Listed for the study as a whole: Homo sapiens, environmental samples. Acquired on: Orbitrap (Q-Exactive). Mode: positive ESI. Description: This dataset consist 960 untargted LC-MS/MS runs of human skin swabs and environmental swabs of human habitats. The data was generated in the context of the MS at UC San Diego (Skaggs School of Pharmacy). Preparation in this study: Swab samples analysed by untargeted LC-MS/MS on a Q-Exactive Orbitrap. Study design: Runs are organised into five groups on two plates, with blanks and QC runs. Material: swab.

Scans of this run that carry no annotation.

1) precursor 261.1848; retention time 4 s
trace, <4% | 86.1942	111.7221
minor, 4-15% | 89.8272	99.5340	247.1789
major, 15-50% | 149.0254
dominant, >50% | 261.1846

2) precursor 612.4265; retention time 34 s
minor, 4-15% | 215.0385	283.0590	327.0921	448.1399
major, 15-50% | 120.0824	166.0863	197.0253	319.0748
dominant, >50% | 301.0641	326.0826

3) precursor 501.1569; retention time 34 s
trace, <4% | 206.0585	207.0658	238.0204	338.1336	369.1220	385.0924
minor, 4-15% | 166.0862
major, 15-50% | 120.0810	317.0837
dominant, >50% | 501.1573

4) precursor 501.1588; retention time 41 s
trace, <4% | 86.0978	120.0820	129.1030	137.0607	206.0578	229.0688	318.0897	369.1205
major, 15-50% | 317.0845
dominant, >50% | 501.1576

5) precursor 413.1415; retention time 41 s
trace, <4% | 136.0518	185.0442	246.1269	282.1468
minor, 4-15% | 120.0824	136.0769	166.0877	250.0845	251.0889
dominant, >50% | 413.1412

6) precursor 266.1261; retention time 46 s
minor, 4-15% | 85.0292
major, 15-50% | 86.0978	99.0456	103.0402	110.0728	167.0726	176.0183	203.0031	209.0812
dominant, >50% | 120.0824

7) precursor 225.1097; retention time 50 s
trace, <4% | 95.0507	153.0551	185.0142	221.0368
minor, 4-15% | 167.0703	179.0728	184.9923	203.0033	203.0255
dominant, >50% | 225.1095

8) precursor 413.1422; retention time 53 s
minor, 4-15% | 181.0521	183.1156	189.0548	203.0263	221.0361	250.0818	285.0762
major, 15-50% | 251.0883	395.1121
dominant, >50% | 413.1417

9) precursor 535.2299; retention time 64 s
trace, <4% | 118.0664	144.0827	159.0939	188.0466
minor, 4-15% | 189.0739	198.0871	206.1011
major, 15-50% | 146.0599	205.0971
dominant, >50% | 188.0705

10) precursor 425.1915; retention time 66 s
trace, <4% | 120.0813	144.0829	159.0942	188.0472	216.0576
minor, 4-15% | 189.0741	206.1012
major, 15-50% | 146.0600	205.0971
dominant, >50% | 188.0706

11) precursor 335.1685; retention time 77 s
trace, <4% | 84.0819	85.9709	95.0505	99.0453	120.0819	123.0817	127.0397	273.0108	290.1893
dominant, >50% | 335.1674

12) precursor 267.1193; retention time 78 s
major, 15-50% | 93.0708	110.0726	209.0140
dominant, >50% | 95.0865	120.0820	123.0456	166.0886	199.0299	209.0812	245.0104
